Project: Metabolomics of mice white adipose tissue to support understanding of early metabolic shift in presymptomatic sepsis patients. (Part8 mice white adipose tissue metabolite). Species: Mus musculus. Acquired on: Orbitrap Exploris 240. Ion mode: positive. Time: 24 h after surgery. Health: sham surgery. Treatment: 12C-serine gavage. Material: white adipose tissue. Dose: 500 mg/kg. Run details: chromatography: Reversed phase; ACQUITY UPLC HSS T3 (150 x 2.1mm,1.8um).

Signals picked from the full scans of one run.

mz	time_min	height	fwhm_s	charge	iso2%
245.051	14.31	5.9e4	14	-	-
700.427	14.31	5.6e4	5	-	-
700.261	14.32	8.1e4	13	-	-
282.204	14.32	7.1e4	30	-	-
614.484	14.32	5.6e4	11	-	-
75.100	14.32	5.3e4	10	-	-
85.101	14.33	7.9e4	29	-	-
319.284	14.33	6.7e4	35	-	-
359.243	14.34	7.7e4	98	-	-
143.107	14.34	7.5e4	20	-	-
601.374	14.35	8.8e4	18	-	-
237.221	14.36	6.8e4	11	-	-
609.881	14.37	8.8e4	17	-	-
457.329	14.37	8.8e4	9	-	-
417.336	14.38	6.7e4	6	-	-
337.932	14.38	6.3e4	31	-	-
210.110	14.38	6.1e4	20	-	-
215.164	14.38	6.0e4	7	-	-
556.442	14.38	5.9e4	5	-	-
225.185	14.38	5.7e4	5	-	-
481.890	14.40	7.7e4	24	-	-
591.496	14.40	6.7e4	5	-	-
628.381	14.40	5.7e4	5	-	-
230.183	14.41	5.9e4	12	-	-
328.012	14.41	5.5e4	10	-	-
341.268	14.42	1.0e5	8	-	-
407.185	14.42	9.1e4	9	-	-
300.290	14.42	7.7e4	15	-	-
506.191	14.42	7.2e4	12	-	-
117.018	14.42	7.1e4	6	-	-
448.350	14.42	6.9e4	20	-	-
158.118	14.42	6.7e4	15	-	-
719.704	14.42	6.7e4	8	-	-
371.226	14.43	9.9e4	15	-	-
220.934	14.43	6.4e4	7	-	-
181.987	14.43	5.7e4	11	-	-
199.133	14.44	7.3e4	24	-	-
183.174	14.45	9.1e4	72	-	-
279.232	14.45	7.6e4	53	-	-
168.102	14.45	6.7e4	24	-	-
475.173	14.46	9.1e4	13	-	-
491.309	14.46	8.0e4	9	-	-
565.855	14.46	7.7e4	51	-	-
272.258	14.46	7.4e4	36	-	-
200.165	14.46	7.2e4	7	-	-
187.096	14.46	6.4e4	12	-	-
356.279	14.47	1.6e5	8	-	-
155.047	14.47	5.6e4	7	-	-
361.222	14.48	7.0e4	41	-	-
716.437	14.48	7.0e4	17	-	-
528.768	14.48	6.5e4	22	-	-
496.421	14.48	6.3e4	32	-	-
233.175	14.48	5.5e4	17	-	-
265.179	14.49	7.0e4	9	-	-
343.296	14.49	7.0e4	7	-	-
521.773	14.49	6.5e4	15	-	-
383.352	14.49	5.3e4	4	-	-
587.868	14.51	9.3e4	18	-	-
245.051	14.51	7.1e4	8	-	-
397.271	14.51	6.8e4	32	-	-
129.091	14.51	5.3e4	5	-	-
348.311	14.52	6.4e4	11	-	-
89.964	14.52	6.4e4	22	-	-
563.466	14.52	6.1e4	16	-	-
154.123	14.52	5.8e4	9	-	-
285.206	14.53	6.8e4	19	-	-
684.299	14.54	9.8e4	7	-	-
313.178	14.54	8.2e4	44	-	-
153.127	14.54	7.4e4	8	-	-
422.311	14.54	6.4e4	9	-	-
700.260	14.54	6.4e4	7	-	-
647.559	14.55	5.8e4	9	-	-
197.117	14.57	8.0e4	15	-	-
270.279	14.57	6.6e4	4	-	-
804.489	14.57	6.3e4	20	-	-
119.086	14.57	6.3e4	48	-	-
268.227	14.57	5.4e4	6	-	-
701.408	14.58	7.7e4	8	-	-
114.055	14.58	6.2e4	10	-	-
511.327	14.58	6.1e4	13	-	-
175.036	14.58	6.0e4	5	-	-
195.101	14.58	5.6e4	5	-	-
470.812	14.58	5.3e4	6	-	-
369.384	14.59	7.5e4	11	-	-
330.008	14.59	6.8e4	11	-	-
328.012	14.59	5.5e4	7	-	-
719.703	14.59	5.3e4	6	-	-
150.112	14.60	7.1e4	58	-	-
237.221	14.60	5.9e4	5	-	-
256.300	14.60	5.3e4	5	-	-
172.170	14.62	7.0e4	28	-	-
244.227	14.62	7.0e4	45	-	-
144.102	14.62	6.1e4	11	-	-
521.829	14.63	7.7e4	41	-	-
334.308	14.64	1.2e5	13	-	-
230.890	14.64	7.4e4	7	-	-
142.123	14.64	6.3e4	9	-	-
207.159	14.64	6.3e4	15	-	-
237.148	14.64	6.0e4	11	-	-
201.149	14.64	5.3e4	9	-	-
